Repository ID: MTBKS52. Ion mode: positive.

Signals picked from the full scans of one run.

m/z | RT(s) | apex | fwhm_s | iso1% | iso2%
870.714 | 1061 | 7.2e1 | 8 | - | -
1110.697 | 1061 | 7.1e1 | 5 | - | -
498.872 | 1062 | 1.5e2 | 11 | - | -
592.542 | 1064 | 8.1e1 | 12 | 44 | -
650.607 | 1064 | 6.7e1 | 9 | - | -
606.555 | 1065 | 7.3e1 | 9 | - | -
646.586 | 1065 | 6.7e1 | 8 | - | -
632.570 | 1065 | 7.1e1 | 5 | - | -
580.534 | 1066 | 7.9e1 | 6 | - | -
620.572 | 1067 | 7.6e1 | 7 | - | -
552.514 | 1068 | 7.0e1 | 6 | - | -
490.789 | 1069 | 6.5e2 | 2 | - | -
486.789 | 1069 | 4.1e2 | 3 | - | -
959.493 | 1069 | 1.6e2 | 3 | - | -
445.772 | 1069 | 1.3e2 | 2 | - | -
149.956 | 1069 | 3.4e2 | 2 | - | -
102.037 | 1069 | 7.6e1 | 2 | - | -
223.985 | 1070 | 1.6e2 | 3 | - | -
115.969 | 1070 | 1.2e2 | 3 | - | -
182.967 | 1070 | 2.8e2 | 5 | - | -
243.881 | 1070 | 2.0e2 | 4 | - | -
282.903 | 1071 | 1.2e2 | 6 | - | -
274.852 | 1072 | 8.3e1 | 3 | - | -
254.907 | 1072 | 9.6e1 | 6 | - | -
165.985 | 1072 | 8.4e1 | 6 | - | -
241.877 | 1073 | 5.4e2 | 5 | 22 | -
258.879 | 1073 | 1.7e2 | 15 | - | -
213.886 | 1073 | 9.8e1 | 6 | - | -
239.884 | 1073 | 7.3e1 | 6 | - | -
172.958 | 1073 | 8.2e1 | 3 | - | -
341.792 | 1073 | 7.4e1 | 4 | - | -
186.956 | 1075 | 1.6e2 | 12 | - | -
303.872 | 1075 | 1.0e2 | 5 | - | -
158.961 | 1076 | 4.4e2 | 18 | 19 | -
182.982 | 1076 | 2.1e2 | 14 | - | -
128.956 | 1076 | 2.0e2 | 15 | 12 | -
111.983 | 1076 | 1.1e2 | 7 | - | -
147.971 | 1076 | 6.8e1 | 11 | - | -
110.022 | 1077 | 1.9e2 | 17 | - | -
287.882 | 1077 | 6.6e1 | 9 | 20 | -
